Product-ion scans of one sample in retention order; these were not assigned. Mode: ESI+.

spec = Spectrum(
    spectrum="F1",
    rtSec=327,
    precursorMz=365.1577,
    mass=np.array([149.012, 153.127, 193.087, 203.181, 235.095, 263.209, 305.193, 333.183, 354.164, 363.303]),
    intensity=np.array([0.74, 0.74, 0.81, 0.70, 0.78, 0.89, 0.74, 1.00, 0.74, 0.89])
)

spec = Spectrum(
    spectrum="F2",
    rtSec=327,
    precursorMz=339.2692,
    mass=np.array([97.965, 105.075, 219.114, 223.105, 289.182, 310.145, 337.105, 337.239]),
    intensity=np.array([0.03, 0.03, 0.04, 0.04, 0.03, 0.03, 1.00, 0.05])
)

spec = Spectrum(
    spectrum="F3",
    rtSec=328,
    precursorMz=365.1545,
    mass=np.array([151.060, 168.103, 211.098, 237.149, 243.122, 258.073, 272.154, 293.138, 308.142, 331.191]),
    intensity=np.array([0.73, 0.73, 0.77, 0.96, 0.85, 0.81, 0.81, 0.77, 1.00, 0.81])
)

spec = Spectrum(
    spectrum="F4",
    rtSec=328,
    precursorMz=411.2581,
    mass=np.array([95.084, 149.092, 165.090, 200.985, 224.095, 228.040, 323.187, 355.242, 384.191, 409.199]),
    intensity=np.array([0.03, 0.04, 0.04, 0.03, 0.03, 0.08, 0.03, 0.04, 0.04, 1.00])
)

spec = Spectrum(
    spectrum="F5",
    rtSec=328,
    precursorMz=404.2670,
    mass=np.array([107.049, 135.081, 136.087, 161.097, 191.107, 192.108, 227.127, 237.148, 238.150, 239.158]),
    intensity=np.array([0.12, 0.28, 0.07, 0.09, 1.00, 0.28, 0.09, 0.92, 0.27, 0.08])
)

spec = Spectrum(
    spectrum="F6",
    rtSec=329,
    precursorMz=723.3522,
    mass=np.array([129.070, 225.165, 337.105, 337.238, 338.106, 339.253, 340.250, 377.216, 409.200, 645.315]),
    intensity=np.array([0.05, 0.05, 1.00, 0.05, 0.19, 0.09, 0.04, 0.05, 0.10, 0.09])
)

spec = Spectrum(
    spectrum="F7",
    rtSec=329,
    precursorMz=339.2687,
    mass=np.array([167.112, 228.137, 229.108, 230.120, 237.110, 269.961, 317.131, 337.105, 337.203, 337.230]),
    intensity=np.array([0.04, 0.05, 0.07, 0.04, 0.04, 0.03, 0.03, 1.00, 0.04, 0.07])
)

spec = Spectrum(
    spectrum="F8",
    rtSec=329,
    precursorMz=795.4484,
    mass=np.array([91.051, 145.099, 188.152, 189.040, 197.050, 370.210, 407.254, 409.198, 410.204, 493.970]),
    intensity=np.array([0.08, 0.07, 0.07, 0.07, 0.07, 0.07, 0.07, 1.00, 0.29, 0.07])
)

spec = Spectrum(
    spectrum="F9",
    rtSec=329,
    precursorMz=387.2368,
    mass=np.array([135.081, 147.075, 148.079, 173.096, 175.112, 191.106, 192.108, 237.149, 238.146, 299.675]),
    intensity=np.array([0.12, 0.10, 0.07, 0.32, 0.07, 1.00, 0.14, 0.46, 0.12, 0.07])
)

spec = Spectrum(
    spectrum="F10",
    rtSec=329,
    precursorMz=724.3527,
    mass=np.array([128.060, 137.092, 285.184, 337.104, 338.111, 345.215, 509.799, 539.039, 570.381, 690.610]),
    intensity=np.array([0.07, 0.07, 0.10, 1.00, 0.23, 0.09, 0.07, 0.07, 0.08, 0.07])
)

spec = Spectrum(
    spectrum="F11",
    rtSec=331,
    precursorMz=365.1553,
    mass=np.array([121.104, 163.108, 169.021, 185.134, 243.097, 251.189, 267.162, 315.935]),
    intensity=np.array([0.66, 0.66, 0.57, 0.54, 0.57, 0.69, 1.00, 0.63])
)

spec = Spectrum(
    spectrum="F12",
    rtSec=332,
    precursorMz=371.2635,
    mass=np.array([111.083, 117.073, 125.096, 171.102, 189.109, 227.127, 228.130, 281.151, 307.256, 369.290]),
    intensity=np.array([0.24, 0.30, 0.43, 1.00, 0.67, 0.56, 0.26, 0.29, 0.26, 0.29])
)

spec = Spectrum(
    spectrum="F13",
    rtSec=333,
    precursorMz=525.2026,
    mass=np.array([125.101, 176.149, 229.143, 295.153, 353.195, 370.163, 405.022, 473.377, 489.344, 507.357]),
    intensity=np.array([0.81, 0.85, 0.89, 0.85, 1.00, 0.85, 0.85, 1.00, 0.85, 0.89])
)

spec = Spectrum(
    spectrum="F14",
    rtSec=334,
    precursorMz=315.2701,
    mass=np.array([105.032, 125.095, 127.112, 149.059, 150.065, 243.205, 261.225, 263.239, 281.247, 299.247]),
    intensity=np.array([0.50, 0.16, 0.14, 1.00, 0.21, 0.14, 0.14, 0.22, 0.24, 0.17])
)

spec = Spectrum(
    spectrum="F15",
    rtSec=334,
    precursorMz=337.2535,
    mass=np.array([113.100, 145.068, 149.129, 150.067, 152.923, 203.062, 209.115, 221.146, 314.058, 335.175]),
    intensity=np.array([0.91, 0.96, 1.00, 0.91, 0.83, 0.87, 0.83, 0.91, 0.87, 0.91])
)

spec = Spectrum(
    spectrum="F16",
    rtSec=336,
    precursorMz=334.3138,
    mass=np.array([105.035, 109.104, 116.053, 119.087, 149.059, 150.068, 218.161, 230.020, 281.248, 317.201]),
    intensity=np.array([0.20, 0.17, 0.14, 0.14, 1.00, 0.22, 0.14, 0.16, 0.21, 0.16])
)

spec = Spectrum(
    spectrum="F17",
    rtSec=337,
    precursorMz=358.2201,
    mass=np.array([105.032, 107.050, 135.078, 161.097, 163.075, 191.107, 192.109, 193.113, 209.119, 281.152]),
    intensity=np.array([0.09, 0.09, 0.13, 0.13, 0.07, 1.00, 0.11, 0.05, 0.05, 0.07])
)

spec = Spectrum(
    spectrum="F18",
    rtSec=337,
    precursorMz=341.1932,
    mass=np.array([105.033, 107.049, 133.065, 135.080, 163.075, 173.096, 191.107, 192.110, 325.142, 326.144]),
    intensity=np.array([0.09, 0.13, 0.14, 0.13, 0.14, 0.21, 1.00, 0.17, 0.22, 0.10])
)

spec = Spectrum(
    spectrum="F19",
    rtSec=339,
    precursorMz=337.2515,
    mass=np.array([106.035, 141.958, 149.058, 157.970, 191.109, 195.095, 199.061, 225.191, 325.142, 335.223]),
    intensity=np.array([0.56, 0.71, 0.62, 0.68, 0.59, 0.65, 0.59, 0.76, 1.00, 0.59])
)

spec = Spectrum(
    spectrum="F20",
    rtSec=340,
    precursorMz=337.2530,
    mass=np.array([217.117, 286.224, 292.192, 322.206, 325.144, 335.222]),
    intensity=np.array([0.95, 0.95, 1.00, 1.00, 0.85, 0.85])
)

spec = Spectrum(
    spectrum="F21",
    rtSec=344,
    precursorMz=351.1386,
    mass=np.array([117.066, 142.083, 151.077, 151.110, 235.126, 243.144, 279.085, 334.728, 349.165, 349.232]),
    intensity=np.array([0.72, 1.00, 0.75, 0.81, 0.75, 0.81, 0.72, 0.78, 0.81, 0.88])
)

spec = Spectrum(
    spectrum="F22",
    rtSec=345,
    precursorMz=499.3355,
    mass=np.array([117.067, 184.075, 266.111, 289.180, 320.169, 403.890, 478.130, 481.199, 497.289, 497.341]),
    intensity=np.array([0.71, 0.67, 0.49, 0.67, 0.63, 0.51, 0.49, 0.49, 0.57, 1.00])
)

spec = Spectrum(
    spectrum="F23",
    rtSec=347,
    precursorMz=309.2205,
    mass=np.array([109.029, 125.097, 153.091, 165.089, 193.119, 245.192, 291.197, 292.200, 307.096, 307.193]),
    intensity=np.array([0.12, 0.12, 0.24, 0.25, 0.12, 0.19, 1.00, 0.29, 0.32, 0.14])
)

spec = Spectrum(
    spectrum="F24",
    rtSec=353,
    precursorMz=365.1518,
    mass=np.array([101.059, 192.006, 197.097, 251.123, 309.179, 322.199, 325.200, 345.215, 346.857, 363.255]),
    intensity=np.array([0.55, 0.60, 0.52, 0.57, 0.60, 0.57, 0.60, 0.67, 0.55, 1.00])
)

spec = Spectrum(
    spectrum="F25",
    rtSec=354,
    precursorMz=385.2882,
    mass=np.array([91.052, 109.074, 147.046, 165.023, 182.114, 191.150, 270.124, 365.269, 383.291]),
    intensity=np.array([0.38, 0.34, 0.40, 0.40, 1.00, 0.43, 0.33, 0.45, 0.36])
)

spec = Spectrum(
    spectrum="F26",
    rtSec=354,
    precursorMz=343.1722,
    mass=np.array([105.034, 106.037, 138.089, 163.040, 163.075, 164.079, 193.046, 305.252, 341.239]),
    intensity=np.array([0.34, 0.07, 0.04, 0.03, 1.00, 0.10, 0.03, 0.03, 0.08])
)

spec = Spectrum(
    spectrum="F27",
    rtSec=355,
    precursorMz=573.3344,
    mass=np.array([97.107, 98.984, 173.020, 183.100, 313.274, 314.276, 335.081, 365.135, 393.240, 537.286]),
    intensity=np.array([0.08, 0.14, 0.08, 0.07, 1.00, 0.29, 0.11, 0.10, 0.16, 0.13])
)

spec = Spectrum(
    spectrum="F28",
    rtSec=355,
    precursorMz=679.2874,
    mass=np.array([129.068, 260.099, 317.180, 337.105, 338.106, 341.243, 365.135, 366.141, 507.583, 677.332]),
    intensity=np.array([0.07, 0.07, 0.12, 1.00, 0.19, 0.09, 0.69, 0.17, 0.08, 0.12])
)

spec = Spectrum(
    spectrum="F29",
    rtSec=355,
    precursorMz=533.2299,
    mass=np.array([105.034, 163.076, 341.066, 362.128, 363.126, 370.096, 503.138, 504.142, 521.151, 531.369]),
    intensity=np.array([0.13, 0.14, 0.06, 1.00, 0.10, 0.05, 0.22, 0.09, 0.05, 0.05])
)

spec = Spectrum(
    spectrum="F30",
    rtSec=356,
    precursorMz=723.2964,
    mass=np.array([126.987, 149.102, 185.107, 304.187, 365.154, 381.110, 381.191, 382.115, 383.113, 385.267]),
    intensity=np.array([0.08, 0.08, 0.07, 0.07, 0.08, 1.00, 0.07, 0.25, 0.18, 0.57])
)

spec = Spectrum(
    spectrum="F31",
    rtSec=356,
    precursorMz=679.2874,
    mass=np.array([133.100, 149.131, 151.109, 317.180, 330.872, 337.103, 338.108, 365.135, 366.141, 437.056]),
    intensity=np.array([0.06, 0.07, 0.07, 0.06, 0.06, 1.00, 0.19, 0.64, 0.12, 0.06])
)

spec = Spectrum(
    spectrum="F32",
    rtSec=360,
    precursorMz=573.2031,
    mass=np.array([99.042, 199.129, 233.076, 233.194, 267.025, 337.099, 365.140, 387.210, 538.149, 571.368]),
    intensity=np.array([0.62, 0.62, 0.77, 0.72, 0.69, 1.00, 0.64, 0.64, 0.67, 0.82])
)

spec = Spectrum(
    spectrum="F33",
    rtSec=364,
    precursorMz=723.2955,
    mass=np.array([379.150, 380.155, 381.109, 381.182, 382.114, 383.108, 384.114, 386.270, 489.548]),
    intensity=np.array([0.06, 0.03, 1.00, 0.03, 0.32, 0.12, 0.05, 0.03, 0.03])
)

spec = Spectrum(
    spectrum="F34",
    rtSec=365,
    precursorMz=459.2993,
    mass=np.array([105.033, 107.049, 135.079, 163.074, 191.106, 192.113, 253.142, 309.205, 323.163, 338.043]),
    intensity=np.array([0.12, 0.07, 0.08, 0.28, 1.00, 0.15, 0.11, 0.12, 0.09, 0.11])
)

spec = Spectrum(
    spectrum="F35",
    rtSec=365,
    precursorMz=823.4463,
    mass=np.array([201.137, 258.079, 274.922, 365.138, 367.141, 372.965, 481.255, 482.259, 483.255, 497.094]),
    intensity=np.array([0.04, 0.04, 0.05, 0.41, 0.04, 0.05, 1.00, 0.17, 0.07, 0.05])
)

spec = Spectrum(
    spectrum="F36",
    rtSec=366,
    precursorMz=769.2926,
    mass=np.array([163.074, 195.109, 261.033, 327.186, 334.687, 350.108, 427.106, 428.113, 429.107, 445.115]),
    intensity=np.array([0.14, 0.10, 0.10, 0.09, 0.09, 0.10, 1.00, 0.24, 0.11, 0.22])
)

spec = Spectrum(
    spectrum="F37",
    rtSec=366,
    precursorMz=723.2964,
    mass=np.array([121.062, 201.098, 365.134, 379.154, 381.109, 382.114, 383.111, 422.176, 539.759, 548.292]),
    intensity=np.array([0.04, 0.04, 0.10, 0.05, 1.00, 0.29, 0.15, 0.04, 0.04, 0.04])
)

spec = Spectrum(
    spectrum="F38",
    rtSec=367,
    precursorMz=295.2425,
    mass=np.array([107.086, 147.115, 151.111, 193.156, 241.193, 249.222, 257.247, 259.210, 277.215, 278.219]),
    intensity=np.array([0.10, 0.14, 0.25, 0.10, 0.11, 0.15, 0.10, 0.16, 1.00, 0.17])
)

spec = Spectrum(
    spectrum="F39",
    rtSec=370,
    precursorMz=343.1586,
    mass=np.array([105.034, 106.037, 163.076, 164.078]),
    intensity=np.array([0.36, 0.05, 1.00, 0.14])
)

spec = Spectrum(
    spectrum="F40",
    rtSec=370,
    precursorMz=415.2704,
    mass=np.array([95.001, 135.079, 145.062, 173.097, 173.138, 191.107, 237.084, 265.177, 266.181, 334.159]),
    intensity=np.array([0.08, 0.12, 0.10, 0.21, 0.08, 1.00, 0.10, 0.27, 0.08, 0.08])
)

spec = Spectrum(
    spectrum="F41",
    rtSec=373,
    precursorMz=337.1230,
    mass=np.array([163.149, 177.086, 198.809, 205.856, 223.137, 247.913, 251.050, 260.202, 263.122, 335.228]),
    intensity=np.array([0.47, 0.58, 0.47, 0.44, 0.51, 0.47, 0.44, 0.51, 0.47, 1.00])
)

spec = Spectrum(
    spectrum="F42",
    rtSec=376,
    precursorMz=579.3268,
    mass=np.array([142.043, 283.178, 301.143, 302.141, 303.147, 306.222, 443.029, 498.740, 577.322, 577.371]),
    intensity=np.array([0.07, 0.07, 1.00, 0.22, 0.07, 0.07, 0.07, 0.07, 0.14, 0.08])
)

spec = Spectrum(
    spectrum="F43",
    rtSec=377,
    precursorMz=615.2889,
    mass=np.array([98.061, 223.114, 302.196, 337.105, 338.111, 339.111, 382.193, 383.202, 437.207, 613.395]),
    intensity=np.array([0.09, 0.10, 0.10, 1.00, 0.29, 0.18, 0.09, 0.16, 0.14, 0.16])
)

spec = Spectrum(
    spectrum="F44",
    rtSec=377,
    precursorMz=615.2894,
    mass=np.array([151.112, 255.099, 301.142, 329.178, 337.105, 338.112, 339.678, 411.284, 437.206, 578.376]),
    intensity=np.array([0.06, 0.06, 0.12, 0.07, 1.00, 0.12, 0.08, 0.07, 0.14, 0.09])
)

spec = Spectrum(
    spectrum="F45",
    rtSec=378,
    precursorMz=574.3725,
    mass=np.array([149.023, 173.112, 205.086, 205.118, 279.159, 280.162, 292.206, 301.141, 417.240, 539.326]),
    intensity=np.array([1.00, 0.08, 0.41, 0.08, 0.47, 0.19, 0.08, 0.34, 0.10, 0.13])
)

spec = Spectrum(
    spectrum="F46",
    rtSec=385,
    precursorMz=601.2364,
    mass=np.array([105.030, 105.069, 164.075, 179.111, 365.132, 365.774, 366.143, 425.135, 524.333, 595.441]),
    intensity=np.array([0.41, 0.37, 0.39, 0.47, 1.00, 0.39, 0.49, 0.39, 0.37, 0.37])
)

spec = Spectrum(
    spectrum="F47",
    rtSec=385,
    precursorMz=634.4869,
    mass=np.array([121.060, 140.043, 149.136, 177.113, 309.190, 337.105, 345.189, 365.133, 617.424, 618.425]),
    intensity=np.array([0.56, 0.33, 0.33, 0.47, 0.36, 0.99, 0.34, 0.56, 1.00, 0.74])
)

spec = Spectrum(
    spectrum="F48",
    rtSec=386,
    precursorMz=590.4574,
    mass=np.array([121.065, 133.086, 141.113, 175.092, 177.110, 221.137, 291.231, 447.263, 573.400, 574.404]),
    intensity=np.array([0.20, 0.21, 0.18, 0.27, 0.21, 0.17, 0.34, 0.20, 1.00, 0.29])
)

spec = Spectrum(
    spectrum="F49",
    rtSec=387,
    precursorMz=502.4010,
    mass=np.array([133.086, 165.089, 167.104, 291.229, 336.260, 359.206, 360.208, 485.349, 486.353, 487.357]),
    intensity=np.array([0.15, 0.10, 0.10, 0.10, 0.13, 0.48, 0.14, 1.00, 0.31, 0.13])
)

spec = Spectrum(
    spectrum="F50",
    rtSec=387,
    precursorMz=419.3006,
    mass=np.array([105.030, 134.085, 135.016, 163.074, 171.119, 221.149, 227.200, 320.297, 324.989, 372.780]),
    intensity=np.array([0.30, 0.29, 0.30, 1.00, 0.30, 0.32, 0.35, 0.29, 0.29, 0.33])
)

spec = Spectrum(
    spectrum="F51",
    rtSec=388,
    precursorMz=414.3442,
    mass=np.array([103.057, 163.076, 165.094, 271.153, 272.160, 324.670, 377.262, 395.316, 397.295, 398.296]),
    intensity=np.array([0.09, 0.13, 0.10, 1.00, 0.24, 0.09, 0.11, 0.09, 0.20, 0.11])
)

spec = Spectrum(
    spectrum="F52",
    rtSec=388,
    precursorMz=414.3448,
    mass=np.array([121.063, 133.086, 163.074, 165.092, 183.099, 271.154, 272.157, 291.232, 397.294, 398.299]),
    intensity=np.array([0.09, 0.12, 0.10, 0.06, 0.08, 1.00, 0.35, 0.07, 0.30, 0.11])
)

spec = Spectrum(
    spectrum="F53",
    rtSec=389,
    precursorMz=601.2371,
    mass=np.array([96.089, 133.086, 166.098, 366.136, 410.047, 414.192, 526.849, 593.919, 596.382, 598.880]),
    intensity=np.array([0.96, 0.96, 0.96, 0.92, 0.92, 0.96, 0.92, 0.96, 0.96, 1.00])
)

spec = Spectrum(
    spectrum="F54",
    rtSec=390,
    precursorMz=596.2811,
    mass=np.array([105.033, 149.059, 150.062, 163.075, 164.079, 193.085, 221.116, 341.102, 342.105, 399.144]),
    intensity=np.array([0.31, 0.63, 0.12, 1.00, 0.14, 0.29, 0.24, 0.17, 0.12, 0.17])
)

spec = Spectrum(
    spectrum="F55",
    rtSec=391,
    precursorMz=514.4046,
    mass=np.array([133.086, 227.130, 243.150, 505.863, 506.363, 508.336, 508.836, 510.849, 512.323, 512.825]),
    intensity=np.array([0.45, 0.31, 0.23, 0.97, 1.00, 0.46, 0.45, 0.27, 0.64, 0.31])
)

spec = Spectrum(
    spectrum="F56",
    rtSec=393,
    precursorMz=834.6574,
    mass=np.array([133.083, 223.146, 241.145, 251.085, 365.131, 372.243, 627.276, 767.350, 817.603, 832.586]),
    intensity=np.array([0.33, 0.22, 0.31, 0.24, 0.29, 0.25, 0.24, 0.26, 1.00, 0.26])
)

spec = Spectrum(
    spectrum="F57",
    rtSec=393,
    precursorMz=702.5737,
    mass=np.array([211.104, 239.143, 243.153, 283.158, 330.189, 353.204, 365.144, 536.204, 554.918, 685.510]),
    intensity=np.array([0.31, 0.25, 0.25, 0.25, 0.40, 0.25, 0.44, 0.28, 0.27, 1.00])
)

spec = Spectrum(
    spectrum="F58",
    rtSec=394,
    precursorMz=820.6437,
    mass=np.array([120.968, 177.114, 233.080, 365.135, 400.250, 427.150, 467.211, 649.004, 803.572, 804.567]),
    intensity=np.array([0.34, 0.33, 0.33, 0.43, 0.30, 0.33, 0.31, 0.33, 1.00, 0.51])
)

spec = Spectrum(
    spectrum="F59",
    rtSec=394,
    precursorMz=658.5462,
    mass=np.array([95.084, 162.097, 221.133, 244.112, 261.110, 365.137, 421.450, 554.440, 641.488, 642.488]),
    intensity=np.array([0.32, 0.35, 0.34, 0.32, 0.35, 0.66, 0.32, 0.39, 1.00, 0.50])
)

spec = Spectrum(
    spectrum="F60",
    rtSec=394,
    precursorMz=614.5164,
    mass=np.array([145.099, 177.112, 199.123, 221.139, 265.167, 283.165, 415.250, 582.376, 597.459, 598.458]),
    intensity=np.array([0.19, 0.31, 0.23, 0.29, 0.28, 0.20, 0.29, 0.21, 1.00, 0.31])
)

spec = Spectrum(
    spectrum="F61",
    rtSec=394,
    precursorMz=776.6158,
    mass=np.array([133.085, 175.095, 208.125, 221.140, 442.213, 565.023, 759.540, 760.541, 773.561, 774.568]),
    intensity=np.array([0.48, 0.68, 0.50, 0.50, 0.56, 0.56, 0.68, 0.52, 1.00, 0.52])
)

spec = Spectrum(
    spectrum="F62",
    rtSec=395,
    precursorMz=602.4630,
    mass=np.array([122.064, 133.085, 333.193, 377.232, 497.320, 553.883, 583.345, 593.915, 594.418, 596.399]),
    intensity=np.array([0.28, 0.74, 0.44, 0.32, 0.28, 0.31, 0.32, 1.00, 0.30, 0.75])
)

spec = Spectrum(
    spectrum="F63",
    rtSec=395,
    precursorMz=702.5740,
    mass=np.array([113.138, 133.085, 299.056, 337.096, 412.874, 503.290, 643.374, 685.499, 686.510, 700.522]),
    intensity=np.array([0.46, 0.54, 0.46, 0.79, 0.46, 0.85, 0.46, 1.00, 0.62, 0.60])
)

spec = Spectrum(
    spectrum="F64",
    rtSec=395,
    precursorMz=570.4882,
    mass=np.array([133.085, 177.114, 221.140, 265.161, 309.185, 315.290, 371.227, 553.430, 554.436, 555.440]),
    intensity=np.array([0.36, 0.33, 0.22, 0.28, 0.19, 0.21, 0.38, 1.00, 0.44, 0.18])
)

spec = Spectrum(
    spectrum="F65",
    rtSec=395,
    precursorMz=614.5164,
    mass=np.array([133.086, 233.152, 244.952, 315.287, 337.109, 415.256, 416.248, 524.820, 597.460, 598.455]),
    intensity=np.array([0.32, 0.21, 0.19, 0.52, 0.40, 0.44, 0.20, 0.19, 1.00, 0.20])
)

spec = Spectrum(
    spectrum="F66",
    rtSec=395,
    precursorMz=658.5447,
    mass=np.array([134.089, 219.114, 276.742, 315.289, 353.225, 365.133, 415.250, 459.282, 641.485, 642.485]),
    intensity=np.array([0.17, 0.17, 0.17, 0.20, 0.24, 0.21, 0.17, 0.20, 0.67, 1.00])
)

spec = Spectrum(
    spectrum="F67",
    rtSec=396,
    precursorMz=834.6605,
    mass=np.array([133.084, 177.105, 203.121, 295.108, 315.296, 377.347, 519.229, 699.768, 817.586, 818.615]),
    intensity=np.array([1.00, 0.63, 0.60, 0.66, 0.60, 0.66, 0.60, 0.60, 1.00, 0.97])
)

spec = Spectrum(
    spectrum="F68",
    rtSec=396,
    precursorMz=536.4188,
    mass=np.array([133.086, 146.093, 347.196, 436.775, 527.875, 528.376, 528.880, 529.373, 530.358, 530.848]),
    intensity=np.array([0.52, 0.25, 0.29, 0.35, 1.00, 0.77, 0.92, 0.31, 0.50, 0.41])
)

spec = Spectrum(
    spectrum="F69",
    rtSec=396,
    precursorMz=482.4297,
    mass=np.array([99.120, 133.086, 177.113, 221.137, 283.176, 284.179, 315.290, 459.295, 465.377, 466.378]),
    intensity=np.array([0.11, 0.23, 0.15, 0.15, 0.41, 0.12, 0.09, 0.09, 1.00, 0.27])
)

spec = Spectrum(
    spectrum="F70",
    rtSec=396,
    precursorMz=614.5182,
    mass=np.array([127.146, 133.086, 177.111, 353.218, 377.320, 415.246, 416.256, 597.457, 598.465, 599.470]),
    intensity=np.array([0.18, 0.36, 0.18, 0.16, 0.14, 0.36, 0.15, 1.00, 0.36, 0.15])
)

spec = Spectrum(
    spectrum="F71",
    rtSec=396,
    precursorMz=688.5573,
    mass=np.array([133.085, 301.273, 309.194, 365.134, 365.785, 415.253, 671.502, 672.496, 685.511, 686.517]),
    intensity=np.array([1.00, 0.49, 0.47, 0.54, 0.42, 0.46, 0.76, 0.51, 0.42, 0.46])
)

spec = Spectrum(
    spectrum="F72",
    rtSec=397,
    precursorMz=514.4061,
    mass=np.array([133.087, 414.761, 415.269, 417.233, 505.862, 506.365, 506.867, 507.372, 508.344, 511.295]),
    intensity=np.array([0.26, 0.19, 0.15, 0.22, 1.00, 0.53, 0.31, 0.16, 0.29, 0.11])
)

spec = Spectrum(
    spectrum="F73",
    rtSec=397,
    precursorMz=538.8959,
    mass=np.array([102.069, 439.252, 450.270, 527.875, 528.377, 528.879, 530.353, 536.390, 536.892, 537.391]),
    intensity=np.array([0.19, 0.18, 0.18, 0.63, 0.50, 0.29, 0.23, 1.00, 0.67, 0.58])
)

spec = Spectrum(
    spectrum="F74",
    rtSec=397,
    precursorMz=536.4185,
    mass=np.array([102.068, 133.083, 334.202, 527.878, 528.382, 528.888, 529.394, 530.356, 530.862, 531.349]),
    intensity=np.array([0.36, 0.38, 0.31, 1.00, 0.96, 0.50, 0.52, 0.69, 0.42, 0.44])
)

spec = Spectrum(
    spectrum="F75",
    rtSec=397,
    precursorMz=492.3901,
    mass=np.array([133.086, 384.235, 392.748, 395.225, 483.852, 484.351, 484.855, 485.352, 486.326, 486.829]),
    intensity=np.array([0.18, 0.11, 0.27, 0.11, 1.00, 0.38, 0.16, 0.17, 0.22, 0.24])
)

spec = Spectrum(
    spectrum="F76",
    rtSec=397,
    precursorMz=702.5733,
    mass=np.array([133.086, 153.051, 177.114, 221.137, 309.201, 485.286, 504.307, 652.148, 685.513, 686.508]),
    intensity=np.array([0.59, 0.25, 0.29, 0.26, 0.25, 0.36, 0.27, 0.26, 1.00, 0.56])
)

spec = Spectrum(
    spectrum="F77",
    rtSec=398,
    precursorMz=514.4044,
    mass=np.array([133.085, 317.705, 414.765, 495.387, 505.864, 506.365, 506.863, 508.338, 508.838, 512.418]),
    intensity=np.array([0.31, 0.16, 0.18, 0.35, 0.84, 0.37, 0.30, 0.30, 0.25, 1.00])
)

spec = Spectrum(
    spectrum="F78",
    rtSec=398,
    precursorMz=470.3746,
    mass=np.array([133.086, 362.223, 370.734, 373.214, 453.829, 461.837, 462.341, 462.840, 464.317, 464.817]),
    intensity=np.array([0.19, 0.21, 0.16, 0.26, 0.11, 1.00, 0.47, 0.15, 0.31, 0.39])
)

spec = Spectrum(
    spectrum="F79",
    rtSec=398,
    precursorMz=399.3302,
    mass=np.array([127.072, 289.351, 315.187, 393.376, 397.289]),
    intensity=np.array([0.68, 0.61, 0.64, 0.61, 1.00])
)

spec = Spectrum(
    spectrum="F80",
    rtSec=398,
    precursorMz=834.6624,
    mass=np.array([133.089, 141.090, 171.119, 212.134, 365.200, 499.349, 667.192, 751.528, 817.591, 818.601]),
    intensity=np.array([0.40, 0.39, 0.39, 0.49, 0.39, 0.60, 0.44, 0.54, 1.00, 0.68])
)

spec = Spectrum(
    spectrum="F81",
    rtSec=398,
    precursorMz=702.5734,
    mass=np.array([133.086, 177.111, 207.176, 315.290, 353.222, 397.235, 415.254, 685.505, 686.514, 687.514]),
    intensity=np.array([0.38, 0.27, 0.17, 0.19, 0.23, 0.15, 0.16, 1.00, 0.75, 0.35])
)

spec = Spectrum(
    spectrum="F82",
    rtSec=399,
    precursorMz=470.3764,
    mass=np.array([133.085, 370.733, 373.715, 451.361, 452.367, 461.837, 462.338, 464.312, 464.816, 468.391]),
    intensity=np.array([0.21, 0.26, 0.18, 0.58, 0.23, 1.00, 0.62, 0.27, 0.33, 0.63])
)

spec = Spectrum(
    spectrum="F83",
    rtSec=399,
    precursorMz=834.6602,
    mass=np.array([133.087, 217.140, 256.132, 509.503, 543.239, 751.536, 752.504, 758.723, 817.586, 818.591]),
    intensity=np.array([0.33, 0.22, 0.26, 0.24, 0.24, 0.30, 0.27, 0.24, 1.00, 0.72])
)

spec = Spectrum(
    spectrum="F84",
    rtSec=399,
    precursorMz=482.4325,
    mass=np.array([133.087, 141.116, 177.111, 199.125, 221.140, 271.262, 283.174, 465.378, 466.384, 467.385]),
    intensity=np.array([0.19, 0.06, 0.11, 0.13, 0.22, 0.06, 0.57, 1.00, 0.30, 0.08])
)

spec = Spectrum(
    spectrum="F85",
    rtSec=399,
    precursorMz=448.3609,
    mass=np.array([133.088, 221.140, 340.209, 348.722, 351.194, 439.824, 440.325, 440.828, 442.302, 442.803]),
    intensity=np.array([0.17, 0.15, 0.31, 0.17, 0.20, 1.00, 0.72, 0.14, 0.58, 0.28])
)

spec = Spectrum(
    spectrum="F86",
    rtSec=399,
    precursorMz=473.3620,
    mass=np.array([133.089, 373.207, 375.202, 461.836, 462.337, 462.839, 464.317, 464.816, 470.347, 470.855]),
    intensity=np.array([0.39, 0.41, 0.39, 0.70, 0.73, 0.39, 0.93, 0.43, 1.00, 0.61])
)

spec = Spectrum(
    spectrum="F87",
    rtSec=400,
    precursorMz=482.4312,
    mass=np.array([133.085, 177.112, 183.209, 271.266, 283.175, 284.179, 315.288, 465.378, 466.384, 467.389]),
    intensity=np.array([0.14, 0.17, 0.06, 0.07, 0.32, 0.13, 0.12, 1.00, 0.25, 0.06])
)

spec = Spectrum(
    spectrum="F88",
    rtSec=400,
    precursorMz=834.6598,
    mass=np.array([107.084, 193.110, 221.139, 265.167, 309.186, 584.951, 753.327, 790.388, 817.594, 818.589]),
    intensity=np.array([0.30, 0.34, 0.36, 0.31, 0.30, 0.31, 0.32, 0.35, 1.00, 0.70])
)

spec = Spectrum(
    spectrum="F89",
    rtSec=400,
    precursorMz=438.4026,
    mass=np.array([133.085, 155.102, 177.113, 221.139, 239.149, 240.153, 315.287, 421.351, 422.353, 423.357]),
    intensity=np.array([0.23, 0.08, 0.27, 0.11, 0.60, 0.09, 0.07, 1.00, 0.25, 0.08])
)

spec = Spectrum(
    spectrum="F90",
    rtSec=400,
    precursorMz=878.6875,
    mass=np.array([89.055, 95.090, 99.080, 133.084, 265.170, 315.292, 391.241, 661.851, 861.605, 862.629]),
    intensity=np.array([0.46, 0.42, 0.48, 0.73, 0.54, 0.60, 0.42, 0.44, 1.00, 0.65])
)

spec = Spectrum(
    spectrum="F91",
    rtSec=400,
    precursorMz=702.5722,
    mass=np.array([137.094, 169.065, 265.163, 271.264, 283.058, 415.249, 503.312, 685.507, 686.517, 689.461]),
    intensity=np.array([0.18, 0.17, 0.22, 0.18, 0.18, 0.17, 0.24, 1.00, 0.43, 0.25])
)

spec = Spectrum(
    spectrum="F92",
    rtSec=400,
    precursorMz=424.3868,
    mass=np.array([133.085, 239.147, 257.246, 271.266, 301.272, 318.195, 318.687, 319.285, 407.338, 408.336]),
    intensity=np.array([0.31, 0.28, 0.19, 0.16, 0.15, 0.25, 0.13, 0.12, 1.00, 0.38])
)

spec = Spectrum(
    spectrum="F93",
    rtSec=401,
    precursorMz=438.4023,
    mass=np.array([133.086, 151.098, 177.111, 221.144, 223.146, 239.149, 240.152, 315.281, 421.353, 422.352]),
    intensity=np.array([0.32, 0.07, 0.23, 0.09, 0.07, 0.81, 0.13, 0.09, 1.00, 0.28])
)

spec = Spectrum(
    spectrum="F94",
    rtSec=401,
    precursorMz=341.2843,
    mass=np.array([105.036, 109.102, 163.075, 229.803, 258.153, 281.142, 301.143, 319.152, 339.110]),
    intensity=np.array([0.59, 0.37, 1.00, 0.37, 0.30, 0.41, 0.30, 0.35, 0.27])
)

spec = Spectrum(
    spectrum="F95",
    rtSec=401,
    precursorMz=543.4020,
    mass=np.array([139.092, 296.191, 310.174, 354.197, 363.167, 407.350, 442.477, 523.351, 525.377, 541.340]),
    intensity=np.array([0.58, 0.51, 0.43, 1.00, 0.34, 0.32, 0.34, 0.31, 0.35, 0.57])
)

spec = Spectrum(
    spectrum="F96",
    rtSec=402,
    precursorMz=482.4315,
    mass=np.array([133.086, 177.115, 183.212, 221.140, 239.151, 271.262, 283.175, 284.184, 465.378, 466.382]),
    intensity=np.array([0.11, 0.13, 0.07, 0.06, 0.07, 0.11, 0.51, 0.06, 1.00, 0.23])
)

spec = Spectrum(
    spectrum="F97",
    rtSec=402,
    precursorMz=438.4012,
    mass=np.array([127.988, 133.085, 151.098, 177.111, 221.139, 239.149, 271.267, 315.291, 421.352, 422.355]),
    intensity=np.array([0.05, 0.22, 0.15, 0.10, 0.06, 0.49, 0.08, 0.06, 1.00, 0.20])
)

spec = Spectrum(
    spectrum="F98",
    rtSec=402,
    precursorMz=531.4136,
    mass=np.array([133.084, 187.147, 188.105, 200.157, 231.128, 331.230, 460.288, 492.998, 511.413, 529.367]),
    intensity=np.array([0.91, 1.00, 0.80, 0.71, 0.74, 0.74, 0.71, 0.71, 0.91, 0.94])
)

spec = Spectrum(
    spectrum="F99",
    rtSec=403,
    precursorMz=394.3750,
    mass=np.array([107.070, 113.132, 127.148, 133.086, 179.015, 183.210, 195.122, 196.128, 377.324, 378.328]),
    intensity=np.array([0.12, 0.06, 0.17, 0.09, 0.06, 0.13, 1.00, 0.37, 0.74, 0.15])
)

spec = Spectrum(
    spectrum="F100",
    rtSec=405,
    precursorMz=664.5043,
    mass=np.array([105.032, 176.941, 266.159, 325.199, 342.767, 365.134, 406.660, 660.527, 661.450, 661.502]),
    intensity=np.array([0.13, 0.16, 0.18, 0.49, 0.14, 1.00, 0.17, 0.34, 0.15, 0.22])
)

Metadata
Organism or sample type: Homo sapiens
MS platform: maXis
Material: skin swab
Study: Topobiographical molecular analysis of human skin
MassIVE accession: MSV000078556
